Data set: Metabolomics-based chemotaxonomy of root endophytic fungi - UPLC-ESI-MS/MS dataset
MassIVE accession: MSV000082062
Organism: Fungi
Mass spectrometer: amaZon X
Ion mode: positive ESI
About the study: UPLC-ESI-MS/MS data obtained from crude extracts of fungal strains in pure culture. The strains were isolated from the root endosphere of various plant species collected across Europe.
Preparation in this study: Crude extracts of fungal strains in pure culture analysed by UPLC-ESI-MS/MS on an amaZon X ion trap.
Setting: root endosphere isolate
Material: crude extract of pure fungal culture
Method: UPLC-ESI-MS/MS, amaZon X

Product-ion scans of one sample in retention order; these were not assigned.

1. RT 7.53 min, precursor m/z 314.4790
233.226: 5, 243.086: 6, 250.164: 79, 251.261: 7, 267.246: 8, 268.264: 100,
269.174: 12, 270.188: 6, 271.037: 6, 287.073: 8, 295.073: 8, 296.203: 59,
297.124: 13, 298.151: 8

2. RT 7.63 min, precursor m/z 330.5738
239.227: 2, 241.122: 4, 266.258: 38, 266.996: 3, 267.293: 7, 268.290: 2,
284.254: 100, 285.242: 14, 295.132: 2, 312.214: 32, 313.222: 7

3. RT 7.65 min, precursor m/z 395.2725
241.109: 16, 243.124: 41, 289.144: 24, 291.130: 20, 293.135: 16, 305.160: 23,
317.142: 28, 331.171: 27, 335.170: 25, 349.162: 72, 350.133: 26, 359.218: 29,
377.141: 100, 378.176: 17

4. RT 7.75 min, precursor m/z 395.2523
243.105: 38, 281.119: 24, 289.172: 24, 291.140: 27, 293.135: 23, 307.128: 28,
331.171: 48, 335.169: 31, 337.151: 23, 349.165: 100, 350.153: 29, 359.168: 38,
375.137: 27, 377.155: 89

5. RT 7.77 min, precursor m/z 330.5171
239.073: 2, 241.231: 6, 261.146: 3, 266.195: 57, 267.190: 7, 268.189: 4,
275.137: 5, 284.234: 100, 285.204: 10, 303.175: 3, 311.166: 6, 312.182: 34,
313.162: 9, 316.102: 2

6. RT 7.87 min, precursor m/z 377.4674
225.072: 39, 239.143: 13, 303.083: 16, 313.181: 14, 315.129: 17, 317.178: 47,
319.143: 15, 331.201: 92, 332.153: 25, 333.184: 26, 335.146: 34, 349.168: 22,
359.167: 100, 360.127: 29

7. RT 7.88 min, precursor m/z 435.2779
267.126: 3, 285.071: 4, 373.190: 20, 374.216: 4, 375.205: 4, 389.126: 10,
390.191: 6, 391.178: 100, 392.175: 18, 393.192: 4, 415.123: 5, 417.162: 85,
418.138: 20, 419.102: 10

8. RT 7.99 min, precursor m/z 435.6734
373.200: 5, 374.219: 2, 375.194: 100, 389.178: 3, 391.185: 36, 392.189: 11,
393.210: 3, 416.108: 3, 417.141: 25, 418.168: 5, 419.174: 45

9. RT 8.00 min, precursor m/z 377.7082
201.141: 29, 275.093: 39, 291.128: 21, 303.097: 20, 317.159: 41, 319.148: 40,
321.094: 22, 331.144: 78, 333.215: 29, 341.160: 27, 349.225: 25, 359.144: 100,
360.138: 44, 361.214: 32

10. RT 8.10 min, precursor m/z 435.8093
267.117: 3, 285.093: 3, 373.221: 8, 375.162: 18, 377.130: 4, 389.184: 4,
390.173: 13, 391.185: 28, 392.205: 7, 393.126: 6, 416.142: 11, 417.162: 100,
418.197: 24, 419.187: 23

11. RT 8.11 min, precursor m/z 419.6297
357.198: 6, 358.131: 3, 373.122: 3, 374.172: 5, 375.167: 17, 376.183: 2,
383.219: 11, 384.256: 2, 401.157: 100, 402.149: 26, 403.147: 12, 410.279: 2

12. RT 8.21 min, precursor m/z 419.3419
357.177: 3, 373.226: 3, 375.218: 25, 376.230: 6, 383.252: 6, 401.166: 100,
402.156: 25, 403.202: 4

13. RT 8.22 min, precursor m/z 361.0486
221.111: 30, 275.111: 47, 279.162: 21, 299.132: 18, 301.178: 56, 303.125: 59,
313.222: 34, 315.169: 100, 317.219: 40, 319.164: 39, 331.104: 25, 341.128: 34,
342.194: 22, 343.158: 68

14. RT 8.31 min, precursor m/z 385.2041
201.110: 12, 211.165: 10, 213.137: 13, 215.169: 15, 231.089: 11, 255.217: 10,
265.122: 10, 321.192: 15, 337.208: 20, 339.234: 12, 349.198: 32, 365.237: 10,
367.230: 100, 368.220: 16

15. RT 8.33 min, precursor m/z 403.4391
189.178: 6, 201.187: 4, 241.195: 4, 271.203: 7, 291.172: 6, 321.224: 5,
339.211: 13, 349.220: 20, 350.198: 6, 357.268: 4, 367.255: 56, 368.242: 11,
385.224: 100, 386.239: 18

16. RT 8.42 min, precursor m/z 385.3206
213.131: 14, 215.148: 7, 225.098: 7, 231.136: 15, 243.108: 8, 319.196: 10,
337.217: 22, 338.218: 9, 339.222: 7, 349.200: 10, 365.210: 100, 366.214: 23,
367.249: 38, 368.322: 8

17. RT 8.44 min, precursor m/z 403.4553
221.043: 9, 241.124: 11, 253.163: 11, 301.081: 9, 331.205: 10, 353.177: 15,
359.154: 9, 367.240: 58, 368.248: 11, 371.154: 20, 372.113: 14, 384.143: 26,
385.177: 100, 386.277: 27

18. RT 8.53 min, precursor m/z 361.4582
183.120: 14, 223.135: 18, 239.162: 15, 279.163: 16, 301.150: 51, 302.168: 20,
315.205: 100, 316.156: 16, 317.169: 18, 319.158: 26, 325.135: 12, 333.181: 12,
343.155: 83, 344.165: 19

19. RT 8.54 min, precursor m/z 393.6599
243.134: 19, 255.073: 21, 279.141: 17, 305.114: 21, 307.164: 25, 319.085: 13,
331.162: 32, 335.126: 14, 349.168: 22, 353.143: 15, 359.150: 40, 375.165: 91,
376.158: 38, 377.138: 100

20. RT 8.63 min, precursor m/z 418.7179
275.160: 5, 290.179: 3, 357.137: 8, 373.160: 42, 374.176: 6, 375.176: 81,
376.188: 25, 398.900: 3, 399.152: 9, 400.161: 3, 401.127: 100, 402.114: 13,
402.257: 5, 414.401: 3

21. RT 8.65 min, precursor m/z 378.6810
263.199: 6, 275.201: 6, 283.187: 8, 315.174: 14, 317.160: 15, 319.173: 17,
331.233: 64, 332.191: 17, 333.203: 14, 341.186: 19, 342.149: 6, 359.158: 100,
360.107: 18, 361.151: 24

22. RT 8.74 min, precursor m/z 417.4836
119.103: 20, 120.127: 8, 279.275: 4, 295.083: 7, 355.188: 5, 362.131: 4,
372.199: 5, 373.173: 100, 374.141: 26, 375.198: 17, 397.164: 5, 398.164: 7,
399.154: 15, 401.107: 10

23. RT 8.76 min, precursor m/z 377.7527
275.115: 9, 283.172: 10, 293.150: 10, 299.212: 9, 315.171: 10, 317.208: 18,
319.162: 21, 331.184: 77, 332.158: 25, 333.198: 11, 341.159: 24, 359.172: 100,
360.159: 27, 361.160: 34

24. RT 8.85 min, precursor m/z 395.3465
187.114: 11, 199.092: 9, 225.100: 59, 226.093: 8, 238.152: 9, 239.166: 10,
243.114: 100, 244.117: 14, 291.137: 11, 319.134: 9, 331.198: 18, 337.143: 11,
359.152: 19, 377.163: 39

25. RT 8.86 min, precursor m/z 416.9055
119.114: 15, 237.119: 20, 265.073: 13, 266.132: 28, 267.122: 14, 359.141: 8,
361.144: 7, 373.155: 100, 374.136: 20, 379.136: 12, 380.227: 8, 397.124: 13,
398.067: 9, 399.174: 17

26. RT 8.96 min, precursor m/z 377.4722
241.156: 7, 279.168: 22, 283.120: 5, 299.191: 7, 313.158: 7, 315.217: 6,
317.188: 13, 319.145: 17, 331.162: 100, 332.181: 21, 333.153: 6, 341.129: 31,
359.153: 94, 360.120: 27

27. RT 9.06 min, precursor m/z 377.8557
201.149: 5, 247.118: 5, 275.128: 39, 279.172: 6, 287.166: 13, 293.135: 40,
305.174: 14, 315.176: 5, 319.188: 17, 331.174: 9, 333.223: 31, 343.153: 18,
359.189: 9, 361.146: 100

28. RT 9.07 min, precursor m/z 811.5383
361.231: 3, 373.160: 6, 415.201: 14, 417.157: 100, 418.164: 12, 419.138: 3,
527.231: 2, 612.054: 3, 613.126: 3, 677.407: 3, 768.291: 3, 769.307: 3,
777.586: 2, 791.266: 3

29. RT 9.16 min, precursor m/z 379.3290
251.139: 8, 275.116: 25, 276.168: 7, 287.170: 7, 293.146: 52, 305.151: 10,
319.171: 13, 333.182: 28, 334.140: 8, 337.192: 64, 338.176: 14, 343.162: 12,
361.169: 100, 362.165: 18

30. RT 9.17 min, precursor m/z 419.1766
184.054: 37, 197.038: 17, 211.059: 11, 267.081: 26, 268.124: 57, 269.140: 64,
270.132: 7, 373.162: 92, 374.195: 28, 375.219: 100, 376.178: 12, 399.087: 11,
401.170: 12, 403.175: 34
